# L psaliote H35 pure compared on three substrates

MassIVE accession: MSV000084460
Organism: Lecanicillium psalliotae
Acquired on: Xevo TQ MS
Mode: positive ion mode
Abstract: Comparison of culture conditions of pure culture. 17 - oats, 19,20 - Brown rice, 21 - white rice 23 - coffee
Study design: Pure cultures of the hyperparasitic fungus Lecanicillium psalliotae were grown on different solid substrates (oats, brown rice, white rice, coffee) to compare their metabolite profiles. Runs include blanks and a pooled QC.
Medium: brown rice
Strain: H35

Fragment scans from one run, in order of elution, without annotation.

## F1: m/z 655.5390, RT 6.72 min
strong (> 33 %) at m/z 141.0710, 203.1110, 242.1650, 245.2245, 319.2240, 375.2446, 375.2601, 406.2329, 448.3182, 460.2112, 499.2510, 527.3210, 605.4515, 612.5153, 621.3478, 626.3360, 636.4902, 638.3928.
medium (8–33 %) at m/z 260.0364, 311.3025, 353.1033, 410.2989, 453.1876, 462.2596, 483.2439, 532.3242, 551.2996, 552.0811, 578.4612, 580.3663.

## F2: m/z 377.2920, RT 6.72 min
strong (> 33 %) at m/z 213.1636, 250.1642, 251.1776, 252.1864, 253.1868, 293.2247, 294.2306, 341.2459, 363.2310.
medium (8–33 %) at m/z 95.0836, 116.0639, 121.0965, 147.1274, 151.1535, 158.0975, 159.1154, 183.1195, 185.1329, 185.8331, 199.1425, 223.1431, 225.1709, 227.1743, 239.1817, 251.2071, 254.2000, 255.2039, 261.1493, 265.1938, 269.2281, 280.2113, 283.2444, 297.2521, 307.2490, 309.2252, 336.2707.

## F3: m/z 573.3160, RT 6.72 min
strong (> 33 %) at m/z 196.1672, 254.0866, 298.1398, 456.2352, 508.2573, 533.2872, 536.5045, 537.5143, 554.5035.
medium (8–33 %) at m/z 163.1473, 187.0915, 224.0839, 240.1054, 249.1693, 265.2419, 270.1338, 297.1312, 300.2863, 324.3039, 356.1434, 406.2160, 440.2441, 445.3086, 459.9252, 513.3547, 532.3051, 538.3431, 540.3282, 545.3779, 554.3860, 555.5088, 557.2747, 557.4833.

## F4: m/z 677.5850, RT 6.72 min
strong (> 33 %) at m/z 339.2425, 339.2532, 395.2751, 396.2881, 419.2553, 567.3136, 596.3477, 626.3008, 662.4045.
medium (8–33 %) at m/z 100.0823, 137.0612, 239.1371, 268.0956, 285.1078, 339.2716, 340.2536, 353.1977, 424.1820, 479.3194, 498.2686, 561.2576, 569.7691, 631.3282, 637.3603, 648.3901, 661.6240, 662.5291, 663.4249.

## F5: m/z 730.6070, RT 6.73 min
strong (> 33 %) at m/z 184.0725.
medium (8–33 %) at m/z 86.0978, 409.3119.
weak (≤ 8 %) at m/z 125.0021, 139.0425, 166.0607, 185.0800, 344.2158, 371.2767, 470.3462, 480.3670, 517.1979, 670.2841, 711.5297.

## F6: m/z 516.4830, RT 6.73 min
strong (> 33 %) at m/z 262.2491.
medium (8–33 %) at m/z 263.2567, 377.1489, 379.2018, 381.2128, 381.2285, 389.1417, 424.2347, 475.2844, 479.3000, 479.3214, 484.3063.
weak (≤ 8 %) at m/z 89.0599, 95.0708, 119.0853, 159.0824, 195.1509, 264.2651, 280.1392, 286.1659, 297.1456, 326.1338, 339.1568, 348.2933, 351.1827, 352.1813, 364.0824, 399.1200, 422.2216, 423.2440, 451.1996, 475.2301, 475.2569, 476.5792, 476.6781, 477.2936.

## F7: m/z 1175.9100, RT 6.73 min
strong (> 33 %) at m/z 563.1659, 563.3541, 573.2967, 574.2986, 591.3057, 603.2877, 605.3110, 607.3157, 972.5471.
medium (8–33 %) at m/z 136.0646, 224.1670, 229.8638, 293.1805, 297.1273, 371.1703, 410.2411, 411.1199, 411.2375, 533.2245, 575.3177, 578.4197, 593.3258, 607.2611, 608.2725, 609.3651, 610.3764, 624.3738, 670.3965, 675.3708, 734.2988, 759.4235, 764.2001, 1122.5936, 1173.6221, 1173.7009, 1173.8206.

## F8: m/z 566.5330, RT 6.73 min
strong (> 33 %) at m/z 276.2687, 548.4980, 549.4998.
medium (8–33 %) at m/z 108.0788, 133.1019, 138.0946, 164.0693, 177.1208, 200.0884, 222.2404, 247.1481, 250.1672, 259.2443, 275.1424, 277.2721, 278.2736, 295.2764, 311.3114, 327.3432, 344.1573, 345.1902, 356.1389, 375.2974, 382.3005, 489.3729, 501.3190, 507.3482, 509.3615, 522.3995, 525.3135, 534.3125, 548.3344, 548.4680, 549.5259.
weak (≤ 8 %) at m/z 393.1465, 535.4399.

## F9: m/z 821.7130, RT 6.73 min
strong (> 33 %) at m/z 67.0563, 199.1483, 210.1576, 215.0229, 283.2581, 293.2282, 364.9424, 373.2645, 395.0666, 399.0851, 443.2527, 495.2876, 598.2613, 722.3943, 738.3532.
medium (8–33 %) at m/z 272.1080, 295.2889, 342.1582, 347.1673, 403.2764, 445.2584, 482.3075, 484.1510, 526.3145, 541.4150, 542.1621, 548.2792, 554.3106, 638.4347, 657.4407, 681.4670, 703.3865, 786.4388.

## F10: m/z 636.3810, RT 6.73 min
strong (> 33 %) at m/z 245.2283, 306.2754, 355.2912, 356.2929, 592.4709, 618.4808, 620.4900.
medium (8–33 %) at m/z 81.0688, 109.0959, 121.1028, 258.1113, 263.2340, 265.3149, 282.2424, 283.2687, 294.2431, 301.1554, 325.2827, 330.2702, 339.2886, 358.2360, 378.1088, 478.3862, 516.4649, 533.2743, 535.3228, 544.4583, 546.4752, 574.4832, 590.4850, 599.4493, 600.6161, 605.3145, 605.9694, 618.3445, 619.5270.

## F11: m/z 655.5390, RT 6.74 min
strong (> 33 %) at m/z 107.0851, 200.0701, 310.1034, 319.2052, 321.2262, 364.1917, 365.0451, 379.1400, 405.3189, 426.2245, 476.2307, 496.3575, 499.2827, 525.3401, 531.3116, 536.4391, 577.3546, 581.3209, 581.4714, 595.4740, 597.4551, 598.5103, 604.7051, 611.3411, 626.4076, 636.3997, 637.4283.
medium (8–33 %) at m/z 209.1027, 444.2701, 539.2958, 551.3976, 594.3540, 641.3899.

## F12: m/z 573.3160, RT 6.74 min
strong (> 33 %) at m/z 121.0994, 164.0808, 176.0780, 257.1739, 268.1842, 272.2593, 282.1389, 284.1231, 285.1343, 298.1634, 313.2692, 339.1325, 354.2943, 356.1459, 377.3018, 384.3283, 430.2520, 433.3174, 448.2383, 452.0924, 456.2423, 456.3192, 457.2360, 474.2225, 474.2388, 501.2936, 519.4966, 535.2766, 539.2625, 542.3057, 542.3550, 555.3477, 555.4948, 555.5277, 556.4027, 559.2294.

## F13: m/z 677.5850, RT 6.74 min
strong (> 33 %) at m/z 79.0486, 122.0680, 243.2126, 251.1793, 284.1187, 309.1856, 339.2406, 355.1363, 367.7156, 379.2878, 392.2080, 392.3954, 395.2756, 396.2989, 399.2734, 423.1377, 427.1190, 480.2799, 495.2678, 508.3251, 557.3486, 560.2764, 599.2787, 616.3518, 621.3839, 631.4497, 646.3743.
medium (8–33 %) at m/z 286.0693, 306.1680, 442.3168, 645.3553, 646.3434.

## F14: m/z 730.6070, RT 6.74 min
strong (> 33 %) at m/z 184.0729.
medium (8–33 %) at m/z 336.1620, 337.2072, 470.3424, 669.5105.
weak (≤ 8 %) at m/z 86.0997, 119.0858, 125.0033, 235.1104, 268.2587, 270.2951, 271.1202, 276.1149, 280.1708, 312.2033, 318.2469, 330.1640, 412.0968, 420.1841, 426.2423, 480.3593, 513.1760, 613.4304, 633.1122, 682.3066, 683.5164, 684.4155, 700.3683, 705.3630.

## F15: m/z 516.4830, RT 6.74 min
strong (> 33 %) at m/z 262.2540, 516.4783.
medium (8–33 %) at m/z 245.2234, 263.2580, 276.1047, 329.1823, 381.2170, 382.2289, 465.3653, 476.2724.
weak (≤ 8 %) at m/z 67.0514, 94.0678, 141.0580, 183.0281, 244.1397, 260.1342, 260.2296, 318.1763, 323.1516, 327.1728, 338.2172, 342.2055, 364.1822, 368.2208, 373.2873, 392.1839, 407.2096, 442.2553, 472.3391, 474.2913, 475.3087, 477.2762, 477.3081, 479.2851, 486.1155, 487.3416.

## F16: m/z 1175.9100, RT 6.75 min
strong (> 33 %) at m/z 109.1023, 575.3038, 576.3076, 589.2915, 605.3154, 606.3286, 607.3380, 810.5335, 1110.5337.
medium (8–33 %) at m/z 140.0671, 151.1096, 230.1868, 272.1621, 295.0778, 416.0958, 425.2402, 539.2248, 559.2888, 561.3036, 565.3634, 575.2611, 575.5122, 590.5569, 591.2995, 592.3312, 593.2951, 594.3138, 603.3066, 745.1879, 761.4562, 761.6688, 765.2363, 948.6185, 1014.6442, 1063.9022, 1160.5541.

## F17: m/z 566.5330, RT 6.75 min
strong (> 33 %) at m/z 276.2669, 437.2427, 500.3626, 524.3256, 535.3927.
medium (8–33 %) at m/z 86.0630, 109.0644, 109.1030, 138.0942, 140.0997, 165.0750, 180.1058, 212.1260, 256.1761, 277.2707, 288.1772, 291.1776, 294.2868, 311.3133, 312.1679, 318.3036, 340.2893, 366.2079, 377.3163, 395.1710, 423.2393, 435.2324, 456.3335, 525.3113, 525.3440, 533.3226, 535.5361, 548.5013, 550.3130, 550.4172, 551.1046.

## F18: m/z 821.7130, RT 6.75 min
strong (> 33 %) at m/z 102.1346, 255.0554, 283.2655, 329.2007, 377.0707, 487.3914, 495.1268, 607.1959, 612.1988, 649.3892, 786.4594, 803.2645, 806.4330.
medium (8–33 %) at m/z 139.1082, 164.0714, 201.0936, 273.1029, 279.1442, 297.0896, 336.2294, 361.2982, 391.3044, 394.1516, 411.3334, 412.1086, 424.3573, 438.2206, 445.2307, 566.1592, 647.3701, 699.3865, 748.5912, 765.3595, 782.4504, 785.7420, 790.4464.

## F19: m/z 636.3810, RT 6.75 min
strong (> 33 %) at m/z 95.0878, 306.2768, 339.2874, 618.4816, 620.4966.
medium (8–33 %) at m/z 102.1233, 111.0398, 149.1371, 176.0367, 220.0900, 263.2316, 281.2436, 296.2594, 307.2786, 313.1818, 324.2501, 338.3130, 358.2635, 376.2757, 376.2912, 380.0832, 404.1831, 474.3367, 477.2369, 521.2780, 521.3096, 522.2958, 536.2939, 572.4610, 591.4164, 592.4738, 593.4882, 603.3721, 618.3137, 620.5254, 636.3777.

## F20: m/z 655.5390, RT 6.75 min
strong (> 33 %) at m/z 89.0590, 109.1026, 219.1343, 312.0747, 320.2651, 562.4858, 616.3447, 640.5197.
medium (8–33 %) at m/z 102.1277, 125.0930, 261.2193, 278.2422, 282.1238, 284.2610, 330.1702, 337.2282, 344.2270, 355.2765, 361.2533, 361.2894, 372.1886, 375.2507, 383.1894, 389.2934, 393.3538, 411.3359, 427.2141, 430.2789, 447.3101, 459.2849, 500.1589, 539.1583, 544.2823, 597.3524, 611.3944, 653.5121.

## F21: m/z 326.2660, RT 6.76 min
strong (> 33 %) at m/z 308.2961, 309.2776.
medium (8–33 %) at m/z 81.0719, 247.2402, 309.3039.
weak (≤ 8 %) at m/z 62.0610, 121.1026, 135.1152, 144.1108, 157.1016, 201.8880, 225.1065, 231.0917, 248.2428, 263.7886, 274.0874, 284.2943, 310.2806.

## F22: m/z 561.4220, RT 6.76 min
strong (> 33 %) at m/z 375.3047, 376.3058, 394.3273, 561.4181.
medium (8–33 %) at m/z 195.1094, 268.1853, 314.2589, 377.3268, 379.3047, 394.3087, 395.3243, 544.3172, 545.3349.
weak (≤ 8 %) at m/z 81.0696, 209.1300, 211.1148, 211.1484, 215.1463, 221.0793, 221.1383, 235.1502, 236.1257, 244.1846, 251.1813, 281.2144, 291.3193, 298.2098, 305.2326, 311.2342, 315.2599, 361.2719, 362.2985, 375.4532, 543.3890, 544.4081, 544.4873.

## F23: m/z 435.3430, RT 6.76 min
strong (> 33 %) at m/z 390.3403.
medium (8–33 %) at m/z 205.0960, 281.1549, 288.2578, 306.2731, 316.2677, 334.2725, 364.1825, 371.3182, 391.3377, 391.3532, 407.2881, 418.3314, 419.3157, 419.3394.
weak (≤ 8 %) at m/z 129.0779, 137.1008, 139.0730, 183.1174, 247.1305, 259.2294, 262.1284, 297.1754, 306.2053, 341.1854, 349.2682, 361.2939, 361.3322, 369.2996, 374.3435, 379.2611, 379.2983, 388.3179, 393.2795, 417.3389, 421.2781.

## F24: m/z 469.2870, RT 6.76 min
strong (> 33 %) at m/z 469.2924.
weak (≤ 8 %) at m/z 155.0916, 161.1336, 173.1267, 188.1440, 188.1548, 217.2501, 229.1286, 234.1409, 263.1688, 289.1525, 300.2024, 300.2504, 302.2970, 305.1906, 317.1739, 330.1775, 337.2581, 368.0056, 393.1674, 397.2756, 403.1658, 422.3099, 422.3313, 429.2534, 429.3751, 430.2934, 437.3044, 439.3166, 441.2867, 451.2798, 452.3094, 452.3463.

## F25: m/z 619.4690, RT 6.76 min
strong (> 33 %) at m/z 256.0644, 462.3774, 495.2418, 580.3259, 604.4619.
medium (8–33 %) at m/z 152.0301, 161.1400, 240.1861, 249.1842, 270.1048, 272.1259, 281.2346, 299.2430, 333.1342, 342.2650, 349.3177, 351.1824, 358.1079, 372.3269, 401.3762, 418.3097, 420.3527, 425.2996, 437.2977, 498.1390, 556.4353, 558.2718, 574.3659, 577.4520, 579.3543, 581.3028, 584.3174, 590.3109, 601.3456, 602.4991, 607.2232.

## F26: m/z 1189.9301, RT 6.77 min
strong (> 33 %) at m/z 575.3088, 803.4417, 985.5953.
medium (8–33 %) at m/z 175.0735, 340.1033, 402.0680, 573.2976, 575.5084, 576.3215, 577.3798, 589.2758, 589.2977, 591.2920, 592.3195, 605.3223, 725.8070, 734.2747, 804.4335, 805.4521, 839.4609, 985.5525, 985.8992, 989.5195, 989.6274, 1130.6803, 1131.7152, 1143.4938, 1168.5394.
weak (≤ 8 %) at m/z 127.0733, 706.5269, 851.4147, 986.5734.

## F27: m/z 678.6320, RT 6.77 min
strong (> 33 %) at m/z 339.2471, 352.2046, 388.1720, 395.2741, 501.1150, 542.3912, 664.7854.
medium (8–33 %) at m/z 138.0907, 225.1352, 263.2534, 273.1489, 283.2738, 292.1589, 311.1870, 356.1588, 453.1707, 455.1335, 481.0071, 483.2273, 512.3413, 514.2866, 536.3702, 546.3212, 563.3068, 596.3366, 636.3898, 636.4380, 647.4943, 650.3630, 661.4594, 662.3963, 664.4771, 676.5695.

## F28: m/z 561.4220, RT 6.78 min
strong (> 33 %) at m/z 375.2961, 375.3101, 376.3076.
medium (8–33 %) at m/z 85.0635, 124.0706, 210.1320, 224.1590, 250.1730, 251.1774, 268.1835, 269.1871, 270.1156, 274.0732, 276.2741, 277.2760, 282.1036, 292.0806, 294.2809, 341.1776, 346.2078, 361.2893, 380.1806, 431.2260, 442.2508, 452.3083, 461.3028, 475.2234, 517.3711, 523.3105, 542.4763, 544.3495, 544.3799, 545.3419, 546.3455, 546.3711, 546.4629.

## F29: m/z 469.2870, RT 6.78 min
strong (> 33 %) at m/z 469.2924.
weak (≤ 8 %) at m/z 107.0852, 136.0695, 161.0984, 161.1143, 165.1113, 175.1209, 189.1312, 217.0884, 218.1311, 259.1404, 265.1584, 269.2451, 280.2535, 285.1033, 309.1891, 311.2006, 313.1507, 352.2014, 366.2766, 377.3269, 387.2299, 392.3092, 393.2942, 409.2946, 409.3112, 411.2672, 412.3013, 413.2958, 421.2350, 429.1571, 438.2685, 450.3035, 451.2861, 452.2852, 453.3814.

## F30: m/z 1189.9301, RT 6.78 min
strong (> 33 %) at m/z 393.2407, 604.3683, 605.3229, 606.3329, 654.1712, 730.2009, 805.5236, 991.5836, 1156.8206.
medium (8–33 %) at m/z 108.0825, 137.0644, 298.1435, 350.0765, 409.2245, 537.2808, 553.2700, 573.2921, 575.3040, 577.1661, 589.2872, 605.2933, 608.5126, 623.1766, 627.2281, 687.3323, 785.4315, 797.4777, 797.5704, 801.3968, 804.4453, 828.4224, 985.5595, 988.5655, 1026.6420, 1119.4928, 1130.6531.

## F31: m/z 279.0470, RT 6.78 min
strong (> 33 %) at m/z 122.1021, 135.1128, 145.1314, 201.0452, 245.2253.
medium (8–33 %) at m/z 86.0975, 96.0843, 121.0944, 123.0712, 150.0851, 155.0888, 155.1462, 163.1493, 173.0467, 174.0946, 209.1389, 220.1243, 236.1641, 237.1768, 238.1305, 262.1811, 263.1777, 263.2448, 264.1840, 265.1571, 266.2032, 279.0494.

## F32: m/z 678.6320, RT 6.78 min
strong (> 33 %) at m/z 273.2240, 282.1604, 300.1947, 314.1401, 360.1598, 381.2863, 395.2560, 471.2213, 595.5531, 620.4145.
medium (8–33 %) at m/z 280.1848, 301.1840, 304.0763, 311.1067, 314.1297, 396.2852, 397.2860, 405.2510, 414.1770, 504.3573, 518.3048, 538.3640, 562.3170, 614.4216, 631.2736, 637.4371, 644.3641, 646.6059, 662.3588, 663.3859.

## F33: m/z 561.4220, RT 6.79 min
strong (> 33 %) at m/z 147.0788, 211.1514, 258.0723, 268.1803, 275.0721, 287.1668, 296.8038, 321.0720, 329.1526, 375.3087, 395.2137, 395.3433, 416.3513, 422.1934, 439.8134, 468.3305, 492.3613, 492.5986, 501.3721, 511.3391, 523.2740, 544.4685.
medium (8–33 %) at m/z 185.0334, 191.0393, 210.1501, 244.1881, 253.1814, 284.1658, 407.0377, 407.1874, 434.3485, 435.2679, 458.2820, 544.3095, 545.4844.

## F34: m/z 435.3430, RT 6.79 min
strong (> 33 %) at m/z 89.0602, 97.0682, 133.1054, 135.1138, 154.0728, 165.1305, 194.1102, 203.1688, 219.1010, 219.1254, 234.1391, 239.1615, 240.1436, 241.1714, 243.1309, 254.0960, 280.2628, 281.1459, 282.1626, 283.1716, 295.1314, 311.1938, 393.3065, 394.2937, 397.2477, 407.2036, 420.3213.
medium (8–33 %) at m/z 133.0911, 178.0844, 185.1007, 188.1180, 201.1020, 202.0871, 291.2306, 315.1955, 365.2907.

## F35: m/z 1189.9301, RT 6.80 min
strong (> 33 %) at m/z 573.2812, 574.2867, 574.3105, 599.2960, 801.4168, 802.4394, 803.4233, 938.0056, 986.5870, 1074.6073, 1187.6742.
medium (8–33 %) at m/z 191.1038, 297.1049, 350.0667, 372.1702, 409.2549, 459.1959, 460.1812, 511.1179, 547.3657, 566.5084, 575.3023, 578.3636, 607.3506, 617.3657, 625.1414, 722.3716, 802.4142, 929.5432, 957.5384, 985.5365, 987.5635, 989.5646, 1073.5895, 1091.8431, 1130.6847.

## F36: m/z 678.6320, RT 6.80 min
strong (> 33 %) at m/z 432.1541, 446.2718, 522.2466, 541.3674, 631.3640, 648.2587, 649.3317.
medium (8–33 %) at m/z 105.0744, 133.0982, 249.1586, 265.1225, 339.2863, 343.1615, 359.1264, 363.2337, 395.2719, 413.0697, 415.4804, 422.3315, 482.2626, 511.3669, 555.2963, 582.3768, 584.4565, 590.5137, 617.5394, 636.1363, 636.5286, 640.3664, 645.4074, 659.4204.

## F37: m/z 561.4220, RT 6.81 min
strong (> 33 %) at m/z 245.0965, 274.2574, 329.1909, 462.3617, 544.3528, 544.3760, 544.4528, 545.3610, 546.5145.
medium (8–33 %) at m/z 189.0965, 214.1326, 216.0629, 232.1290, 247.1900, 247.2420, 251.1809, 259.2399, 276.0434, 276.0696, 277.2647, 295.2083, 321.2385, 328.1098, 369.2406, 377.3136, 383.2421, 390.1696, 429.2435, 461.1769, 498.3246, 519.2717, 529.3091, 534.4130, 543.3037, 544.4784, 546.3907.

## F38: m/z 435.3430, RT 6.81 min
strong (> 33 %) at m/z 121.0975, 133.0873, 152.0746, 157.1085, 177.1118, 180.0633, 191.1405, 194.1038, 198.0795, 239.1478, 274.2499, 282.1263, 341.1784, 341.1958, 342.2016, 357.1503, 394.2612, 395.1997, 405.2876, 411.3369, 420.3275.
medium (8–33 %) at m/z 195.1263, 227.1849, 235.1443, 255.1865, 259.2338, 265.1266, 283.2701, 323.2501, 327.1900, 357.0797, 367.3052, 402.3422, 405.2616, 407.3378.

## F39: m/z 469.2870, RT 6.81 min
strong (> 33 %) at m/z 102.0567, 139.0646, 171.0808, 188.1241, 219.1387, 329.1453, 340.1885, 373.2824, 379.2523, 380.3108, 391.2943, 394.2879, 442.3451.
medium (8–33 %) at m/z 125.1280, 133.1012, 171.1118, 199.1509, 213.1400, 216.1314, 219.2113, 235.1407, 259.1632, 275.1067, 283.2396, 292.2742, 303.1778, 339.2516, 399.2113, 409.3394, 410.2863, 410.3013, 412.3467, 429.2248, 429.2634, 452.3548, 455.2818.

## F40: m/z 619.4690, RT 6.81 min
strong (> 33 %) at m/z 121.1059, 460.2942, 490.4448, 528.4779, 563.4661, 601.5146, 602.6860.
medium (8–33 %) at m/z 109.1056, 147.1195, 165.1642, 175.1466, 207.2211, 226.1159, 229.1617, 246.0678, 248.1496, 263.2425, 281.2296, 293.2262, 319.3099, 339.2970, 361.3455, 379.1197, 395.3327, 432.3823, 500.3887, 520.4863, 522.3484, 534.2230, 547.6777, 560.3339, 562.2983, 576.6795, 579.3337, 602.3427, 604.4301.
